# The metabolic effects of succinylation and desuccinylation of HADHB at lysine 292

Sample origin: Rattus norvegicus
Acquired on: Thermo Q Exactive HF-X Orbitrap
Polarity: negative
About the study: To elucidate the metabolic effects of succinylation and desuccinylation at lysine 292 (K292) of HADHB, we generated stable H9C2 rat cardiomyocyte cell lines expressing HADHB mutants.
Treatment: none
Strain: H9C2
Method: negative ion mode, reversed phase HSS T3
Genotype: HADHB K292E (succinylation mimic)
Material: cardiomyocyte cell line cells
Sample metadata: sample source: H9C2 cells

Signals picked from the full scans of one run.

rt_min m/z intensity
4.28 302.0222 5.5e5
4.29 297.2427 6.9e5
4.29 174.9458 5.9e5
4.29 131.0898 5.5e5
4.29 282.2515 4.4e5
4.30 442.0154 9.2e5
4.30 129.0909 8.2e5
4.30 88.0030 7.7e5
4.30 123.0076 5.9e5
4.30 104.0342 5.7e5
4.32 225.0248 4.6e6
4.32 279.0115 3.9e6
4.32 225.0072 3.7e6
4.32 301.0586 2.8e6
4.32 227.0919 2.0e6
4.32 278.0158 1.7e6
4.32 368.1057 1.4e6
4.32 225.1123 9.6e5
4.32 217.0473 7.5e5
4.32 96.9209 6.5e5
4.32 153.0910 6.3e5
4.32 280.0110 6.3e5
4.32 253.2169 6.1e5
4.32 97.0647 5.3e5
4.32 108.9009 4.6e5
4.33 113.0234 2.5e6
4.33 142.0193 2.2e6
4.33 547.9581 2.2e6
4.33 98.0237 7.2e5
4.33 213.0556 7.1e5
4.33 116.9324 5.5e5
4.33 229.1080 5.1e5
4.33 126.0302 4.7e5
4.34 152.0703 8.9e5
4.34 247.0600 7.1e5
4.34 215.1288 7.0e5
4.34 91.0542 6.6e5
4.34 157.0499 6.4e5
4.34 218.9642 4.3e5
4.35 162.8926 7.4e5
4.35 176.0917 5.9e5
4.35 213.1855 5.2e5
4.35 272.0887 4.9e5
4.37 446.1945 1.5e6
4.37 207.0223 1.2e6
4.37 574.2232 7.6e5
4.37 197.0210 7.5e5
4.37 289.0090 6.3e5
4.38 243.0093 5.4e6
4.38 186.1128 1.2e6
4.38 464.1521 7.3e5
4.38 219.0657 5.0e5
4.38 248.9793 4.7e5
4.39 214.1447 5.0e6
4.39 221.0843 1.6e6
4.39 474.1442 1.4e6
4.39 335.1105 1.3e6
4.39 522.1585 1.1e6
4.39 908.9041 1.1e6
4.39 98.9727 7.5e5
4.39 141.0910 7.5e5
4.39 216.1061 7.4e5
4.39 96.9759 6.6e5
4.39 84.0079 6.5e5
4.39 208.9301 6.1e5
4.39 371.0864 5.8e5
4.39 127.0137 5.5e5
4.39 378.1078 4.8e5
4.39 261.9612 4.7e5
4.39 253.1438 4.2e5
4.40 165.0910 9.6e5
4.40 85.0283 7.5e5
4.40 124.0394 7.2e5
4.40 167.0704 6.3e5
4.40 138.1337 4.2e5
4.42 178.9720 4.1e6
4.42 149.0597 1.8e6
4.42 251.1108 1.0e6
4.42 139.1115 8.6e5
4.42 338.1421 8.0e5
4.42 427.1659 6.6e5
4.42 295.1178 6.4e5
4.42 136.0986 5.7e5
4.42 172.0970 4.6e5
4.42 223.0630 4.3e5
4.43 177.0549 5.4e6
4.43 587.2861 4.6e6
4.43 179.0339 1.4e6
4.43 195.0648 1.2e6
4.43 243.1237 1.1e6
4.43 294.4804 9.3e5
4.43 96.9624 6.6e5
4.43 193.0495 6.1e5
4.44 166.0135 5.1e6
4.44 113.0595 2.8e6
4.44 623.2611 2.4e6
4.44 625.2603 1.3e6
4.44 245.1387 8.3e5
4.44 402.0099 4.5e5
4.44 427.0237 4.5e5
4.44 602.2015 4.3e5
4.45 133.0647 1.1e6
4.45 243.0867 5.7e5
4.47 506.6913 4.2e6
4.47 264.1275 9.7e5
4.47 196.0248 9.1e5
4.47 158.9379 8.3e5
4.47 353.0120 8.3e5
4.47 300.0243 7.7e5
4.47 147.0289 7.3e5
4.47 260.9753 6.8e5
4.47 192.9577 6.5e5
4.47 156.0657 5.1e5
4.48 115.0026 6.4e5
4.48 102.0186 6.1e5
4.49 256.2352 3.7e6
4.49 255.1229 2.0e6
4.49 180.9774 1.1e6
4.49 236.9702 8.4e5
4.49 302.5328 8.1e5
4.49 229.1438 7.5e5
4.49 87.0440 7.4e5
4.49 524.9291 7.2e5
4.49 152.0341 7.2e5
4.49 102.0265 6.2e5
4.49 127.0573 4.8e5
4.49 165.0317 4.4e5
4.49 201.0251 4.2e5
4.50 208.0060 2.0e6
4.50 241.2165 1.9e6
4.50 126.0706 1.6e6
4.50 181.0860 7.6e5
4.50 126.0736 7.3e5
4.50 157.0125 6.0e5
4.50 143.0203 4.9e5
4.50 212.9271 4.5e5
4.52 211.0963 1.1e6
4.52 112.9981 5.7e5
4.53 116.9711 4.3e6
4.53 524.2073 1.6e6
4.55 251.0918 2.4e6
4.55 269.9599 2.2e6
4.55 244.9845 1.7e6
4.55 554.1301 1.6e6
4.55 308.9567 1.1e6
4.55 484.7335 1.1e6
4.55 176.9349 1.0e6
4.57 207.9596 3.0e6
4.57 322.9931 3.0e6
4.57 150.4827 2.3e6
4.57 149.5211 1.7e6
4.57 185.9778 1.5e6
4.57 108.0206 1.3e6
4.57 132.9907 1.2e6
4.57 124.0061 1.1e6
4.57 163.0750 1.1e6
4.57 346.0549 1.0e6
4.57 94.9796 8.9e5
4.58 225.0074 5.6e6
4.58 279.0121 2.6e6
4.58 179.0549 2.5e6
4.58 143.0341 1.5e6
4.58 171.0269 1.4e6
4.58 151.9905 1.4e6
4.58 130.0497 1.2e6
4.59 140.0106 1.1e6
4.60 353.0127 1.1e6
4.62 299.0256 4.4e6
4.62 278.9905 9.2e5
4.62 134.9423 9.1e5
4.62 237.0911 8.2e5
4.63 554.2157 2.7e6
4.63 322.1659 1.1e6
4.63 271.1171 6.3e5
4.64 720.8696 1.8e6
4.64 181.1225 7.3e5
4.64 257.1384 4.8e5
4.65 269.1385 1.2e6
4.65 223.0958 8.5e5
4.65 316.1583 5.9e5
4.65 256.9941 5.9e5
4.65 253.2171 5.8e5
4.65 338.0475 5.6e5
4.65 162.8925 5.5e5
4.67 168.1022 2.0e6
4.67 208.9835 9.2e5
4.67 145.0608 7.0e5
4.67 505.9876 6.3e5
4.67 119.9458 5.5e5
4.68 189.1127 4.2e6
4.68 229.0607 1.4e6
4.68 103.0389 1.2e6
4.68 133.0648 8.9e5
4.68 398.1269 8.2e5
4.68 146.9823 8.1e5
4.68 159.0290 7.8e5
4.68 147.0288 7.1e5
4.68 144.9905 6.8e5
4.68 153.0544 6.4e5
4.68 127.1118 6.1e5
4.68 252.0362 4.3e5
4.69 302.1435 5.0e6
4.69 177.0550 4.9e6
4.69 219.1058 2.7e6
4.69 123.0077 5.1e5
4.69 245.1387 5.0e5
4.70 391.0493 1.4e6
4.70 291.0609 1.1e6
4.70 169.0492 9.5e5
4.70 478.1688 7.0e5
4.70 96.9758 6.5e5
4.70 231.1228 6.2e5
4.70 241.1071 5.9e5
4.72 431.0690 2.5e6
4.72 415.0928 2.5e6
4.72 139.1115 1.3e6
4.72 369.0663 1.2e6
4.72 255.1228 1.2e6
4.72 117.0336 1.2e6
4.72 453.0491 1.1e6
4.72 117.0546 1.0e6
4.72 159.0650 1.0e6
4.72 514.1681 7.9e5
4.72 201.0244 7.9e5
4.72 225.0892 6.0e5
4.72 366.0998 5.8e5
4.72 146.0360 5.0e5
4.72 188.9507 4.3e5
4.73 168.0297 3.5e6
4.73 104.0342 7.8e5
4.73 273.1339 5.4e5
4.73 231.0581 4.9e5
4.74 340.1221 4.4e6
4.74 211.1326 3.4e6
4.74 277.1076 2.1e6
4.74 229.1436 1.3e6
4.74 271.1541 8.3e5
4.74 285.1705 7.5e5
4.74 93.0334 6.5e5
4.74 700.1338 6.2e5
4.74 180.9887 5.7e5
4.74 188.1003 5.2e5
4.74 118.9314 5.1e5
4.74 236.0777 5.0e5
4.74 177.0397 4.9e5
4.74 143.0202 4.3e5
4.74 140.0342 4.2e5
4.75 281.1396 1.0e6
4.75 342.1471 6.1e5
4.77 209.0663 6.3e5
4.78 180.0295 2.3e6
4.78 198.0395 1.0e6
4.78 106.9796 9.1e5
4.78 133.0130 5.3e5
4.78 427.1895 4.3e5
4.78 113.9877 4.2e5
4.79 187.1336 3.1e6
4.79 299.0951 9.4e5
4.79 297.4432 9.4e5
4.79 124.0394 7.3e5
4.79 302.5328 7.1e5
4.79 153.0910 7.0e5
4.79 197.0812 7.0e5
4.79 236.1276 6.1e5
4.79 156.0658 4.7e5
4.79 130.0580 4.7e5
4.80 279.1242 1.8e6
4.80 163.0751 1.6e6
4.80 460.2110 8.9e5
4.80 318.5893 7.6e5
4.80 260.9753 5.8e5
4.80 213.1492 4.8e5
4.80 187.0608 4.8e5
4.80 301.0228 4.7e5
4.82 492.1242 2.5e6
4.82 118.9682 1.7e6
4.82 223.0821 1.5e6
4.82 250.1441 9.7e5
4.82 193.0893 8.1e5
4.82 98.9728 8.1e5
4.82 260.1043 7.0e5
4.82 201.9568 6.1e5
4.82 84.9897 4.9e5
4.82 158.1258 4.8e5
4.83 285.0335 3.6e6
4.83 300.1818 9.5e5
4.83 208.9302 7.6e5
4.83 155.1066 6.1e5
4.84 236.0952 8.8e5
4.84 235.0999 5.7e5
4.84 271.1180 5.6e5
4.84 257.1387 5.3e5
4.85 186.1659 2.1e6
4.85 287.1395 1.9e6
4.85 105.0182 1.2e6
4.85 294.4800 1.1e6
4.85 162.8382 1.0e6
4.85 259.1124 9.1e5
4.85 290.1512 7.4e5
4.85 102.0549 6.2e5
4.85 247.0970 6.0e5
4.85 251.0917 5.9e5
4.85 152.0027 5.0e5
4.85 136.8616 4.6e5
4.87 193.0985 1.8e6
4.87 221.0666 1.3e6
4.87 255.0687 1.3e6
4.87 302.1068 9.3e5
4.87 284.1336 7.8e5
4.87 572.2122 7.1e5
4.87 102.0266 6.5e5
4.87 356.1260 6.5e5
4.87 702.2467 6.1e5
4.87 131.0897 6.0e5
4.87 273.4742 5.1e5
4.88 124.1319 5.1e6
4.88 154.0913 1.8e6
4.88 207.1417 1.3e6
4.88 289.0088 8.2e5
4.88 108.9009 6.6e5
4.88 213.1855 6.0e5
4.88 427.0242 5.4e5
4.89 166.0134 2.7e6
4.89 353.0481 1.4e6
4.89 259.0096 5.9e5
4.89 110.8977 5.4e5
4.89 116.0422 4.9e5
4.90 278.1426 1.7e6
4.90 269.1756 9.9e5
4.90 351.1115 6.5e5
4.92 246.1699 4.2e6
4.92 213.1124 2.7e6
4.92 282.9659 1.4e6
4.92 361.0419 1.3e6
4.92 230.1219 8.8e5
4.92 207.0685 8.7e5
4.92 514.1681 7.5e5
4.92 222.1257 6.4e5
4.92 261.9611 6.1e5
4.92 315.2285 5.6e5
4.93 197.0801 1.0e6
4.93 317.1534 8.8e5
4.93 274.2016 8.6e5
4.93 191.0707 4.8e5
4.94 556.2303 4.1e6
4.94 181.0859 6.2e5
4.94 212.9099 5.9e5
4.94 191.0553 5.0e5
4.94 149.0236 4.2e5
4.95 283.1368 2.0e6
4.95 558.2293 1.9e6
4.95 370.1682 1.7e6
4.95 160.8413 8.7e5
4.95 173.0449 4.7e5
4.96 178.0864 1.2e6
4.98 167.0704 1.8e6
4.98 334.5749 7.9e5
4.98 241.1078 5.5e5
4.98 338.0477 5.0e5
4.98 330.1738 4.9e5
4.99 120.0371 2.5e6
4.99 544.1783 9.4e5
4.99 616.2930 9.3e5
4.99 231.1237 6.2e5
4.99 491.7375 5.3e5
5.00 199.1329 4.3e6
5.00 127.0388 1.0e6
5.00 478.1666 9.7e5
5.00 552.0363 9.6e5
5.00 318.1348 8.4e5
5.00 98.0237 7.1e5
5.00 261.0260 5.3e5
5.00 254.9587 4.7e5
5.02 217.0024 3.7e6
5.02 223.0185 1.0e6
5.02 243.1236 9.1e5
5.02 167.1065 7.1e5
5.02 158.0893 6.3e5
5.02 111.0439 5.7e5
5.02 88.9870 4.3e5
5.02 558.9008 4.1e5
5.03 211.0964 1.8e6
5.03 171.0655 1.0e6
5.03 163.0918 9.5e5
5.03 192.9576 6.7e5
5.03 308.1519 5.7e5
5.03 305.0224 4.8e5
5.04 155.0010 2.4e6
5.04 165.0546 8.2e5
5.04 212.9271 6.5e5
5.04 586.2409 5.8e5
5.04 139.1118 5.1e5
5.04 96.9758 5.0e5
5.04 109.0285 4.2e5
5.05 160.0518 2.0e6
5.05 192.9445 1.8e6
5.05 151.0505 1.0e6
5.05 98.9548 7.2e5
5.05 357.2221 5.3e5
5.05 78.9607 4.5e5
